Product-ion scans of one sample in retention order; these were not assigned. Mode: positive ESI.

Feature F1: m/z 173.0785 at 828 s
moz = [160.8994, 133.9297, 131.1164, 131.0498, 114.1550, 92.9915, 92.9642, 90.9014, 88.8818, 84.9540, 84.0797, 73.0279, 72.9368, 67.0533]
relInt = [3, 13, 45, 5, 11, 8, 54, 30, 15, 27, 42, 48, 100, 30]

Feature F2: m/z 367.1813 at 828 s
moz = [337.1573, 336.1887, 333.1638, 298.8186, 293.1893, 293.1642, 267.0757, 255.0083, 238.1139, 237.1097, 209.0791, 181.0794, 167.0668, 84.9085]
relInt = [52, 52, 80, 99, 70, 46, 41, 46, 100, 58, 56, 74, 65, 55]

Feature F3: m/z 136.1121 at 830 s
moz = [136.1136, 127.8423, 121.0875, 108.9268, 95.1312, 95.0841, 92.9550, 91.0932, 91.0698, 91.0526, 81.9364]
relInt = [86, 16, 42, 100, 3, 65, 18, 4, 12, 53, 24]

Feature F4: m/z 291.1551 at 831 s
moz = [291.1540, 276.1649, 258.8748, 255.1602, 251.0610, 236.0961, 207.0650, 185.8914, 175.0186, 161.0148, 123.0433, 122.0576, 99.9582, 84.9591]
relInt = [31, 85, 35, 43, 100, 27, 35, 82, 26, 22, 55, 54, 84, 24]

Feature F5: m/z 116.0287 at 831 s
moz = [84.9988, 84.9587, 78.9961, 77.0745, 77.0367, 72.0799, 70.0640, 61.0469, 61.0198, 60.9863]
relInt = [3, 32, 7, 3, 49, 100, 16, 1, 3, 78]

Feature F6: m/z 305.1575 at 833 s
moz = [305.1573, 259.0644, 250.1623, 238.1793, 238.1087, 107.1151, 107.0936, 107.0478, 106.1130, 106.0870, 69.0878, 69.0687]
relInt = [100, 1, 2, 1, 11, 1, 1, 12, 1, 9, 1, 8]

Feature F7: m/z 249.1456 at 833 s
moz = [210.9568, 209.0995, 207.0684, 198.9688, 198.9313, 190.9417, 177.9388, 166.8268, 166.1339, 137.0978, 97.9925, 81.0706, 69.0676, 66.0944]
relInt = [54, 25, 20, 10, 79, 17, 17, 12, 38, 47, 36, 75, 100, 10]

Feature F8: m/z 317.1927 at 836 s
moz = [317.1916, 295.7647, 276.1158, 276.0542, 261.0607, 261.0119, 246.3024, 240.8379, 185.0817, 167.0878, 166.0888, 162.0582, 117.0324, 84.0100]
relInt = [100, 2, 1, 7, 1, 11, 2, 6, 1, 1, 23, 13, 6, 8]

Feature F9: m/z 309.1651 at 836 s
moz = [309.1686, 252.8997, 237.1113, 217.8653, 206.1990, 181.0838, 180.0689, 125.9038, 121.0843, 121.0610, 116.0250, 101.0590, 84.9611, 80.9464]
relInt = [100, 11, 43, 14, 9, 19, 16, 36, 9, 49, 47, 8, 21, 8]

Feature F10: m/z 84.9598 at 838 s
moz = [84.9596, 70.0648, 63.8927, 61.9633, 61.9503, 61.9266]
relInt = [100, 45, 3, 4, 5, 98]

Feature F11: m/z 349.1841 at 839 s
moz = [349.1842, 317.1712, 291.8102, 290.0909, 282.0729, 271.9421, 212.0910, 168.8656, 123.0773, 122.0566, 111.0416, 107.0850, 72.0865, 64.9779]
relInt = [100, 23, 26, 22, 16, 13, 13, 21, 15, 22, 13, 14, 29, 20]

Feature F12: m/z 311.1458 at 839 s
moz = [311.1442, 280.1578, 279.1313, 225.0427, 177.0616, 164.0816, 156.8988, 140.1441, 140.0772, 133.0854, 127.0766, 90.9779, 89.0584, 72.0795]
relInt = [59, 66, 35, 42, 36, 35, 38, 39, 56, 86, 40, 65, 75, 100]

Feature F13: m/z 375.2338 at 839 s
moz = [375.2346, 359.1840, 351.2299, 333.3908, 331.1878, 300.8909, 289.1782, 284.9353, 271.2838, 227.0255, 188.1292, 167.9610, 107.0487, 82.9442]
relInt = [100, 5, 3, 3, 5, 11, 4, 15, 10, 17, 12, 14, 10, 10]

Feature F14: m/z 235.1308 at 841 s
moz = [235.1304, 223.9448, 194.9746, 194.9521, 186.8514, 177.0859, 162.9352, 162.9053, 133.8488, 109.0890, 109.0625, 107.0842, 84.9606, 62.0785]
relInt = [100, 7, 9, 35, 7, 28, 8, 66, 29, 10, 71, 47, 90, 19]

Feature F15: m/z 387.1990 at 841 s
moz = [387.1969, 345.9928, 329.1413, 310.8773, 265.1323, 247.8347, 239.1229, 228.9503, 202.1074, 191.1031, 188.0469, 184.1512, 89.0577, 86.0952]
relInt = [100, 3, 11, 8, 15, 8, 13, 11, 8, 5, 3, 9, 14, 9]

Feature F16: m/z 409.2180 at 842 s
moz = [409.2206, 380.1791, 363.2654, 291.1475, 288.0050, 275.1198, 272.0464, 251.1230, 239.1498, 238.9186, 192.1360, 167.0686, 136.0748, 90.9771]
relInt = [100, 24, 36, 38, 38, 23, 22, 46, 49, 61, 58, 23, 37, 56]

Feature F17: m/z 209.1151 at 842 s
moz = [164.0663, 164.0414, 151.9884, 137.9834, 137.9633, 128.9451, 84.9583, 82.0893, 80.9459]
relInt = [7, 46, 6, 8, 36, 39, 100, 11, 21]

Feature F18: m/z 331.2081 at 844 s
moz = [331.2060, 300.1487, 267.1033, 214.9927, 214.9178, 212.1354, 185.2238, 171.0774, 155.1531, 155.1078, 120.1015, 115.0786, 107.9670, 80.9481]
relInt = [68, 21, 16, 4, 41, 6, 4, 63, 7, 100, 69, 25, 6, 42]

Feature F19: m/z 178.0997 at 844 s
moz = [161.8009, 135.1588, 135.1065, 125.1461, 125.0933, 121.9638, 121.9515, 116.9321, 107.1116, 107.0853, 106.1453, 80.8961, 63.0089, 62.9991]
relInt = [15, 5, 89, 8, 100, 4, 16, 72, 10, 59, 18, 37, 10, 27]

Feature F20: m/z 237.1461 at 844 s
moz = [225.1236, 207.1056, 204.2445, 204.2165, 179.9968, 166.0865, 166.0663, 151.0058, 134.9333, 134.8875, 123.0646, 123.0415, 107.9920, 107.9640]
relInt = [76, 85, 10, 20, 66, 5, 32, 65, 6, 100, 17, 98, 6, 66]

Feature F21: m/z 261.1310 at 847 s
moz = [261.1313, 233.2424, 225.2398, 212.9882, 212.9464, 202.8747, 192.1712, 176.8737, 158.0481, 145.0483, 144.9394, 136.9793, 81.0864, 69.0690]
relInt = [100, 7, 22, 2, 17, 28, 5, 17, 3, 3, 7, 27, 2, 17]

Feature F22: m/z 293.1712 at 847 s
moz = [293.1719, 261.0689, 236.0902, 235.0958, 215.1402, 205.1205, 194.8826, 187.1104, 160.8023, 123.1435, 95.0469, 91.0738, 91.0544, 90.9752]
relInt = [22, 37, 30, 11, 31, 16, 19, 26, 11, 29, 51, 13, 100, 47]

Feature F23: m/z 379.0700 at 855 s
moz = [379.0687, 278.2041, 276.1886, 261.8031, 248.1355, 238.0298, 205.0082, 204.0075, 187.0974, 169.1279, 153.0896, 150.0656, 89.0605, 62.9796]
relInt = [14, 11, 15, 9, 7, 11, 44, 100, 15, 10, 7, 12, 8, 7]

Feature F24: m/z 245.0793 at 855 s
moz = [215.9724, 215.7487, 201.0771, 197.0248, 196.9508, 183.9354, 171.9707, 171.8782, 158.8949, 157.0872, 136.0620, 116.1071, 102.8854, 84.9606]
relInt = [33, 12, 74, 6, 78, 53, 34, 67, 85, 19, 100, 26, 7, 36]

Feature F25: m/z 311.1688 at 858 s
moz = [295.1501, 237.1563, 237.0544, 196.9179, 190.1760, 177.0869, 167.1044, 164.0672, 162.8775, 154.0600, 137.0813, 111.0788, 83.0725, 69.9886]
relInt = [44, 47, 100, 59, 42, 61, 97, 84, 51, 53, 94, 69, 43, 69]

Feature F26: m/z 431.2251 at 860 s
moz = [431.2242, 382.7719, 381.8369, 370.3527, 317.9013, 282.2460, 239.0083, 229.0841, 228.9295, 176.0670, 163.9884, 158.9628, 151.0335, 84.9580]
relInt = [100, 4, 4, 3, 3, 3, 4, 4, 2, 4, 5, 6, 3, 7]

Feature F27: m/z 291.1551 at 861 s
moz = [291.1532, 275.1646, 261.1403, 235.1293, 204.0716, 190.1196, 189.0064, 186.0220, 175.8797, 167.9601, 160.1325, 123.1199, 117.9063, 101.0575]
relInt = [29, 43, 54, 24, 41, 19, 16, 55, 13, 26, 92, 46, 13, 100]

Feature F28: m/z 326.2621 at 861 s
moz = [310.2733, 297.1259, 293.1706, 282.1650, 229.1013, 209.0905, 198.0795, 179.0647, 165.0894, 143.1609, 137.0579, 112.0516, 109.0258, 86.0954]
relInt = [60, 37, 58, 41, 54, 35, 76, 36, 50, 31, 100, 45, 54, 56]

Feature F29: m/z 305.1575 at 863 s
moz = [305.1559, 293.2010, 283.9077, 259.8867, 245.1137, 241.0207, 234.1070, 190.8687, 179.0694, 155.1635, 153.0510, 135.0018, 109.0669, 95.0493]
relInt = [100, 6, 5, 3, 6, 6, 5, 2, 4, 3, 3, 9, 11, 8]

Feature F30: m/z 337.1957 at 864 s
moz = [337.1985, 321.2177, 280.9597, 279.1516, 247.1902, 233.0810, 227.1392, 216.0966, 209.1135, 135.0794, 125.0562, 94.9792, 90.9759, 88.0735]
relInt = [100, 22, 15, 24, 59, 26, 38, 28, 34, 23, 40, 40, 39, 37]

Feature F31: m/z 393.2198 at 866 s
moz = [393.2150, 377.8425, 361.1891, 358.2082, 351.1757, 301.2245, 261.1064, 248.0987, 234.9852, 228.8174, 211.0049, 153.0884, 99.0424, 82.9435]
relInt = [100, 19, 15, 30, 25, 10, 31, 11, 15, 15, 19, 22, 19, 25]

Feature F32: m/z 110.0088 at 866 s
moz = [83.1169, 83.0849, 78.9930, 69.9762, 69.9563, 69.9331, 69.0165, 68.9818, 68.9649, 68.0392]
relInt = [6, 75, 61, 5, 11, 100, 7, 92, 48, 46]

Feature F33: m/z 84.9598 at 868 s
moz = [79.9403]
relInt = [100]

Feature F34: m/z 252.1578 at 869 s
moz = [207.0993, 197.0749, 188.9236, 173.1626, 173.1302, 151.9916, 139.0425, 121.0627, 110.1502, 110.1063, 107.0834, 90.9775, 87.0427, 84.9605]
relInt = [19, 48, 35, 12, 100, 15, 62, 25, 8, 94, 16, 24, 40, 69]

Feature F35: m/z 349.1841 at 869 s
moz = [349.1838, 334.9691, 289.1347, 279.1997, 274.1812, 272.8972, 258.8771, 251.1262, 241.2122, 149.0918, 136.0627, 135.0965, 90.9738, 71.0470]
relInt = [100, 12, 34, 21, 20, 20, 13, 40, 24, 31, 26, 17, 17, 22]

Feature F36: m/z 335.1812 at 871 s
moz = [335.1820, 320.1882, 319.1880, 305.1751, 303.1375, 293.1393, 278.1469, 268.9094, 261.1461, 174.0577, 160.0409, 157.8272, 110.0563, 60.0803]
relInt = [100, 8, 11, 13, 10, 17, 16, 16, 33, 10, 47, 8, 14, 38]

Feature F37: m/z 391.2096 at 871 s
moz = [391.2048, 375.2097, 361.1613, 305.1700, 304.1579, 289.1272, 251.1257, 245.1470, 190.0948, 153.0889, 125.0192, 123.0385, 107.0464, 72.0447]
relInt = [100, 24, 39, 37, 26, 24, 15, 33, 55, 19, 51, 18, 45, 30]

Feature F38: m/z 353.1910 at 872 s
moz = [353.1901, 323.1824, 321.1600, 281.1318, 277.1383, 263.8601, 263.1224, 240.8839, 239.0635, 210.1202, 150.9313, 109.0643, 90.9745, 84.9604]
relInt = [62, 19, 11, 14, 38, 18, 22, 23, 22, 100, 29, 29, 72, 14]

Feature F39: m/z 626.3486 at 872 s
moz = [626.3456, 561.6474, 539.3113, 534.7458, 512.1306, 497.7682, 424.8378, 406.7647, 390.7668, 356.9079, 288.9195, 220.9348, 216.9207, 209.1139]
relInt = [100, 5, 5, 4, 5, 4, 6, 13, 6, 9, 9, 6, 6, 14]

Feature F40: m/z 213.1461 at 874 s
moz = [159.1161, 154.9723, 141.0124, 140.9588, 134.0775, 134.0363, 126.9669, 122.9456, 121.1296, 96.9606, 84.9590, 79.1148, 67.0745, 67.0531]
relInt = [34, 62, 6, 66, 8, 100, 37, 28, 20, 38, 68, 5, 5, 39]

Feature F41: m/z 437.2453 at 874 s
moz = [437.2449, 405.1801, 367.1300, 335.1401, 325.1766, 322.7660, 313.1620, 301.1559, 269.1213, 268.1348, 249.1451, 226.8917, 152.0743, 121.0592]
relInt = [100, 37, 23, 25, 29, 25, 16, 17, 16, 22, 16, 16, 15, 24]

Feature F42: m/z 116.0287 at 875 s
moz = [84.9988, 84.9887, 84.9576, 72.9648, 72.9362, 62.9539, 62.9274, 60.9858]
relInt = [6, 7, 100, 7, 69, 3, 39, 62]

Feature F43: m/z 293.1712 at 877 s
moz = [293.1700, 274.8902, 237.1480, 237.1080, 233.1122, 223.1463, 223.1002, 201.8630, 191.1368, 167.0155, 157.0492, 145.0742, 123.0386, 101.0576]
relInt = [100, 26, 29, 34, 11, 16, 24, 20, 20, 56, 12, 17, 9, 52]

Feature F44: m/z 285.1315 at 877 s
moz = [285.1292, 271.9269, 239.1247, 196.0358, 180.8945, 164.0836, 164.0701, 156.0395, 147.1281, 147.0124, 147.0033, 109.0777, 80.9476, 62.9994]
relInt = [75, 15, 100, 8, 55, 7, 16, 6, 5, 22, 32, 11, 98, 69]

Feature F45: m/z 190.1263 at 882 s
moz = [158.9861, 155.0694, 145.0145, 136.8755, 136.0636, 134.0621, 108.0791, 105.9585, 86.9752, 86.0957, 84.9591, 84.0791, 78.0023, 64.9360]
relInt = [18, 30, 21, 40, 60, 100, 18, 23, 28, 40, 70, 45, 46, 41]

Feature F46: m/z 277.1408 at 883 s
moz = [262.2153, 215.1003, 201.8898, 194.8917, 186.1832, 185.1968, 176.2259, 175.8613, 170.8089, 163.0804, 150.9123, 115.0045, 109.1043, 80.9467]
relInt = [15, 92, 27, 48, 63, 43, 15, 67, 18, 27, 99, 100, 26, 70]

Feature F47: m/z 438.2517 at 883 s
moz = [438.2503, 423.2354, 364.7570, 335.1782, 314.8409, 295.1516, 292.1520, 279.0984, 261.1415, 250.9085, 178.1148, 123.0442, 93.0310, 89.0578]
relInt = [86, 55, 55, 79, 78, 44, 43, 68, 60, 51, 45, 65, 86, 100]

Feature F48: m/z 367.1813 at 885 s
moz = [338.0961, 335.1875, 331.1720, 322.1306, 253.9030, 231.0546, 225.0997, 223.0929, 214.9161, 170.0785, 130.0477, 123.0413, 102.0551, 90.9773]
relInt = [49, 100, 61, 55, 61, 57, 42, 52, 73, 47, 42, 50, 55, 44]

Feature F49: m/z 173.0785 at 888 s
moz = [173.0764, 160.9656, 146.0821, 101.9895, 101.9409, 100.9298, 96.9595, 93.9723, 90.9038, 83.9664, 83.9278, 67.0543, 60.0900, 60.0531]
relInt = [3, 3, 100, 6, 37, 35, 39, 72, 45, 5, 83, 41, 3, 75]

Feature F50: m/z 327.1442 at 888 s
moz = [269.1354, 265.1402, 255.0956, 213.0417, 207.0894, 197.0761, 182.0500, 180.8629, 163.0702, 153.9014, 121.0621, 119.0330, 88.0773, 60.0451]
relInt = [27, 33, 31, 46, 24, 40, 33, 100, 54, 43, 74, 44, 66, 65]

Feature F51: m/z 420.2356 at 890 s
moz = [420.2333, 389.2081, 357.7823, 334.1720, 306.8392, 302.2672, 226.9489, 221.0763, 133.0642, 103.0749, 88.0743, 83.0095, 80.9479, 60.0791]
relInt = [100, 19, 15, 14, 28, 24, 19, 18, 18, 19, 16, 16, 26, 19]

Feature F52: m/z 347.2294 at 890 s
moz = [347.2285, 301.8427, 273.1119, 248.1229, 242.9675, 194.8790, 136.0618, 133.0845, 118.0832, 114.9610, 90.9744, 84.9600, 82.9430, 71.0496]
relInt = [100, 6, 19, 7, 13, 12, 18, 9, 25, 8, 17, 11, 10, 33]

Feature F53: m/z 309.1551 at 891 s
moz = [291.1606, 291.1211, 266.1411, 251.1618, 247.2701, 198.9378, 195.9248, 195.8977, 171.1736, 160.1300, 133.0645, 95.0470, 93.0704, 77.0570]
relInt = [30, 38, 47, 38, 26, 31, 14, 75, 18, 36, 61, 65, 100, 31]

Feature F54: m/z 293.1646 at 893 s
moz = [240.2301, 237.0706, 221.1123, 214.9153, 212.1376, 174.0490, 171.0281, 160.1332, 155.0664, 126.0546, 97.0628, 90.9776, 80.0198, 75.0620]
relInt = [35, 17, 31, 30, 10, 27, 40, 100, 19, 58, 39, 42, 26, 56]

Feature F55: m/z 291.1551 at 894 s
moz = [291.1558, 275.1508, 273.0236, 264.1443, 239.1418, 205.0832, 193.0052, 192.8770, 160.1309, 113.9627, 106.0726, 104.9904, 103.9524, 93.0687]
relInt = [100, 23, 24, 51, 37, 92, 22, 16, 84, 61, 56, 48, 20, 34]

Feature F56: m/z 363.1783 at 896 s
moz = [363.1787, 345.3089, 333.1652, 319.1930, 312.0342, 307.2699, 273.0750, 234.1134, 206.0529, 196.9037, 190.1238, 139.0375, 123.0401, 90.9756]
relInt = [100, 19, 18, 14, 9, 11, 7, 23, 13, 13, 9, 30, 23, 35]

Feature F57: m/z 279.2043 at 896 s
moz = [279.2040, 274.9519, 229.0860, 223.0969, 222.9139, 166.8450, 165.0675, 162.9757, 145.0146, 117.0705, 98.0338, 96.9607, 81.0687, 74.0313]
relInt = [38, 27, 25, 63, 23, 76, 44, 100, 28, 29, 21, 24, 78, 61]

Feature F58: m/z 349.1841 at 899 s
moz = [349.1835, 331.2050, 319.1821, 293.1424, 292.1110, 274.7869, 251.1212, 233.1241, 167.1015, 105.0721, 95.0502, 73.0260, 72.9576, 71.0485]
relInt = [100, 19, 36, 39, 58, 24, 27, 53, 34, 19, 24, 20, 33, 69]

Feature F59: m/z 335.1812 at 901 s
moz = [305.1678, 303.1446, 273.2616, 236.1016, 233.1526, 225.1604, 208.9302, 203.1303, 200.9485, 192.0388, 178.0944, 135.0507, 124.0462, 121.1018]
relInt = [100, 31, 24, 39, 59, 23, 21, 27, 34, 87, 31, 31, 38, 49]

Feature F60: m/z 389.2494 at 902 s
moz = [389.2502, 317.2581, 317.1757, 308.0918, 302.2634, 295.8546, 256.8443, 225.1095, 195.0365, 184.9798, 181.0810, 96.9199, 90.9750, 73.0285]
relInt = [100, 6, 8, 5, 5, 8, 5, 7, 6, 8, 6, 5, 14, 12]

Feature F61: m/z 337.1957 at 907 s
moz = [337.1990, 323.1357, 299.0526, 278.1081, 266.1689, 227.1241, 154.1867, 148.9061, 140.9568, 132.0861, 125.0212, 107.0472, 95.0844, 80.9470]
relInt = [100, 12, 10, 5, 7, 4, 3, 5, 3, 4, 6, 12, 6, 7]

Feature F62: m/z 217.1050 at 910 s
moz = [217.1049, 200.0257, 174.0215, 171.0320, 158.1498, 143.0677, 97.0308, 87.0454, 83.0488, 82.9426, 80.9469, 76.9962, 76.1032, 72.0804]
relInt = [61, 10, 35, 23, 24, 49, 45, 38, 84, 24, 100, 59, 28, 43]

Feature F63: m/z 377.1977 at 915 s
moz = [377.1932, 361.1946, 347.2169, 345.1677, 338.9036, 305.1361, 293.1343, 293.1162, 249.1483, 164.9273, 108.0540, 87.0420, 83.0338, 70.0654]
relInt = [100, 15, 19, 21, 8, 13, 11, 9, 17, 8, 7, 9, 9, 11]

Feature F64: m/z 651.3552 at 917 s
moz = [651.3557, 599.8776, 575.7189, 539.7137, 524.8076, 449.9012, 380.9559, 317.1330, 287.0115, 244.9283, 184.0840, 168.2029, 107.8510, 70.0645]
relInt = [100, 4, 4, 3, 4, 4, 3, 2, 3, 3, 3, 4, 3, 6]

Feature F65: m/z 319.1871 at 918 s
moz = [319.1856, 303.1923, 287.7355, 273.7821, 234.0582, 228.2673, 228.2297, 201.9134, 191.1485, 187.1081, 185.8344, 162.0652, 161.8869, 122.0796]
relInt = [81, 12, 14, 8, 18, 9, 100, 28, 42, 12, 26, 59, 22, 21]

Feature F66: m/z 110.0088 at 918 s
moz = [82.5312, 72.9369, 62.3380]
relInt = [5, 100, 14]

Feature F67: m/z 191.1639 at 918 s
moz = [135.1503, 135.1148, 135.0892, 135.0408, 123.0323, 123.0132, 122.9683, 106.1337, 97.1051, 97.0627, 93.0567]
relInt = [7, 35, 72, 31, 5, 5, 100, 17, 3, 73, 47]

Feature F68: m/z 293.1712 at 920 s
moz = [278.2704, 275.1571, 270.8206, 261.1451, 245.8446, 223.0868, 219.9001, 214.8857, 202.0639, 201.0296, 125.0213, 90.9765, 84.9602, 69.0687]
relInt = [48, 76, 51, 45, 100, 41, 51, 34, 50, 43, 44, 80, 87, 59]

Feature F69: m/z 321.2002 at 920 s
moz = [321.2017, 291.1540, 289.7507, 279.2879, 277.0965, 275.1597, 254.9483, 232.9466, 232.8994, 215.0529, 189.0406, 181.0437, 161.0909, 136.9180]
relInt = [100, 15, 11, 5, 30, 4, 7, 4, 47, 14, 7, 20, 27, 12]

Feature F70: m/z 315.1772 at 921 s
moz = [315.1786, 312.6751, 275.1251, 271.8306, 270.2032, 255.1174, 216.9281, 197.1147, 187.0860, 176.0792, 146.9108, 103.0738, 91.0562, 65.0377]
relInt = [100, 10, 13, 22, 20, 25, 32, 39, 12, 48, 14, 18, 26, 31]

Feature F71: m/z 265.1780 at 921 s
moz = [265.1764, 235.2729, 208.9126, 208.1387, 206.1551, 204.9035, 196.8941, 195.0400, 123.0386, 96.9351, 84.9572, 81.0678, 80.9479, 69.0687]
relInt = [29, 10, 52, 89, 11, 42, 33, 11, 63, 83, 100, 49, 50, 85]

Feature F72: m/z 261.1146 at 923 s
moz = [220.2065, 200.2005, 195.8864, 180.9401, 180.8811, 163.1100, 153.9987, 147.0239, 139.0721, 123.0125, 101.9830, 87.0781, 80.9478, 74.0579]
relInt = [33, 9, 63, 8, 65, 29, 59, 59, 20, 100, 23, 8, 67, 60]

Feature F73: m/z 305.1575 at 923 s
moz = [305.1584, 281.8181, 275.1627, 257.0566, 247.1292, 191.1426, 169.0573, 139.1430, 139.1110, 90.9920, 90.9738, 81.0000, 71.8929]
relInt = [100, 3, 6, 2, 5, 3, 5, 1, 9, 1, 3, 5, 2]

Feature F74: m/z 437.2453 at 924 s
moz = [437.2484, 421.2525, 420.2407, 397.0208, 346.8697, 339.1979, 269.1340, 265.0139, 245.0853, 207.0927, 204.0723, 124.0445, 123.0429, 111.0449]
relInt = [100, 39, 39, 31, 34, 31, 48, 27, 27, 32, 47, 31, 33, 39]

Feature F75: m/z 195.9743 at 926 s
moz = [195.9740, 152.9861, 147.9815, 134.1008, 132.9945, 132.0119, 120.9925, 119.9417, 116.9762, 101.9288, 98.0607, 90.9733, 87.9388, 69.0346]
relInt = [70, 29, 33, 15, 41, 100, 75, 81, 37, 28, 26, 12, 33, 78]

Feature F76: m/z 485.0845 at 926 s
moz = [450.4202, 422.7425, 408.8034, 371.1567, 364.1145, 350.8381, 328.0873, 226.9798, 220.9322, 167.0652, 141.0909, 125.0961, 90.9781, 87.9550]
relInt = [19, 28, 43, 20, 22, 58, 51, 24, 42, 37, 40, 100, 58, 46]

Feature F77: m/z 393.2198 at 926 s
moz = [393.2235, 379.0518, 377.2301, 362.1983, 361.1619, 354.9869, 346.8525, 327.1184, 320.1557, 305.1343, 300.9739, 249.0777, 123.1155, 123.0400]
relInt = [100, 20, 30, 19, 17, 24, 29, 24, 17, 20, 45, 18, 23, 28]

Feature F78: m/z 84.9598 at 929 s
moz = [84.9601, 60.9309]
relInt = [100, 41]

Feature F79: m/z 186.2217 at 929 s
moz = [186.2240, 172.9295, 130.1575, 126.9713, 120.9734, 119.9403, 107.9486, 102.9532, 101.9636, 90.9782, 86.0972, 82.0300, 82.0129, 80.9459]
relInt = [100, 5, 32, 12, 53, 10, 3, 18, 33, 14, 34, 5, 26, 5]

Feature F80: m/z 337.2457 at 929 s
moz = [280.2418, 279.2413, 252.0360, 234.1823, 212.2002, 197.9429, 195.9735, 165.0469, 126.0525, 107.0839, 92.9805, 84.9594, 80.9490, 74.0602]
relInt = [24, 51, 15, 35, 100, 12, 11, 10, 24, 9, 14, 42, 8, 9]

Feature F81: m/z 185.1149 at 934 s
moz = [139.1184, 130.1591, 100.9976, 100.9572, 99.9903, 99.9674, 98.9626, 96.9571, 86.0929, 85.9449, 84.9973, 84.9600, 74.0951]
relInt = [2, 100, 3, 70, 3, 22, 34, 15, 2, 17, 6, 74, 78]

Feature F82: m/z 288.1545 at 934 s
moz = [288.1546, 270.2790, 239.0467, 201.0764, 200.1700, 146.9865, 125.0151, 118.9081, 117.9075, 96.0178, 93.0716, 90.9765, 84.9586, 71.0872]
relInt = [100, 22, 38, 14, 16, 13, 29, 16, 29, 23, 27, 13, 38, 17]

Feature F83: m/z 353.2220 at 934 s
moz = [322.2019, 321.2034, 310.0843, 250.1450, 212.1969, 194.0530, 193.0860, 180.0696, 142.0249, 119.0448, 90.9767, 80.9464, 72.0891, 72.0793]
relInt = [50, 100, 30, 41, 24, 18, 41, 45, 30, 58, 42, 42, 40, 37]

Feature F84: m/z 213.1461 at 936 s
moz = [213.1447, 166.1196, 141.0006, 90.9765, 85.0598, 84.9589, 79.9790, 78.0410, 77.0755, 77.0395, 74.0997, 72.0803, 71.0578, 60.0797]
relInt = [3, 2, 19, 2, 1, 5, 6, 10, 3, 100, 11, 9, 2, 13]

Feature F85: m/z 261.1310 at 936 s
moz = [261.1326, 214.2138, 208.1058, 198.9293, 197.0918, 179.9968, 173.9162, 113.0357, 96.9597, 90.9749, 89.0582, 87.0457, 82.0783, 81.0686]
relInt = [100, 7, 10, 16, 9, 8, 10, 13, 11, 26, 18, 25, 11, 7]

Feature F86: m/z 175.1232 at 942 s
moz = [175.1204, 161.1159, 146.1608, 146.1481, 146.0829, 141.0714, 119.9833, 119.9255, 85.0627, 85.0534, 85.0135, 61.0288]
relInt = [92, 41, 18, 11, 100, 53, 3, 84, 6, 6, 96, 57]

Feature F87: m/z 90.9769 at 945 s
moz = [86.9825, 86.9715, 86.9392, 77.0868, 77.0385, 62.9291]
relInt = [3, 3, 45, 3, 100, 29]

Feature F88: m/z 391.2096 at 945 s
moz = [391.2063, 375.2092, 361.2008, 347.2292, 290.9291, 261.1085, 255.0531, 250.1500, 211.9407, 208.0461, 149.0223, 136.0602, 135.0018, 90.9757]
relInt = [100, 22, 13, 10, 14, 11, 19, 15, 18, 14, 23, 33, 30, 43]

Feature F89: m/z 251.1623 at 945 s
moz = [251.1600, 170.9683, 151.0410, 139.1173, 139.0717, 119.0491, 84.9989, 84.9602]
relInt = [15, 4, 35, 3, 56, 28, 5, 100]

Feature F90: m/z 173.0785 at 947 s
moz = [163.0969, 149.0518, 146.8863, 146.1355, 146.1166, 146.0854, 101.8946, 97.0731, 97.0094, 96.9625, 88.0133, 86.9780, 86.9522, 84.9347]
relInt = [34, 8, 8, 7, 7, 100, 4, 11, 2, 64, 53, 4, 43, 5]

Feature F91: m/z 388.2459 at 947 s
moz = [388.2449, 327.2242, 289.1378, 277.0118, 275.0631, 270.2742, 261.1416, 245.9806, 202.9660, 151.0726, 120.0539, 106.0645, 93.0303, 90.9741]
relInt = [100, 20, 12, 15, 21, 17, 16, 22, 15, 13, 22, 26, 19, 14]

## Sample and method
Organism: Homo sapiens
Instrument: 6540 Q-TOF LC/MS
Study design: Human MAIT cells from healthy donors were stimulated for 16 h with cytokines (IL-12/IL-18), anti-CD3/CD28 antibodies or both, and compared with unstimulated cells. The study asks how TCR-dependent and TCR-independent stimulation change the intracellular metabolome.
Preparation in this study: Intracellular metabolites extracted with cold acetonitrile/water and methanol:ACN:water; HSS T3 C18 reversed-phase UPLC, Agilent 6540 Q-TOF, positive mode, data-dependent MS/MS.
Run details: material: MAIT cells (CD161+ TCR Va7.2+), intracellular extract; treatment: IL-12/IL-18 cytokines; time: 16 h
Dataset: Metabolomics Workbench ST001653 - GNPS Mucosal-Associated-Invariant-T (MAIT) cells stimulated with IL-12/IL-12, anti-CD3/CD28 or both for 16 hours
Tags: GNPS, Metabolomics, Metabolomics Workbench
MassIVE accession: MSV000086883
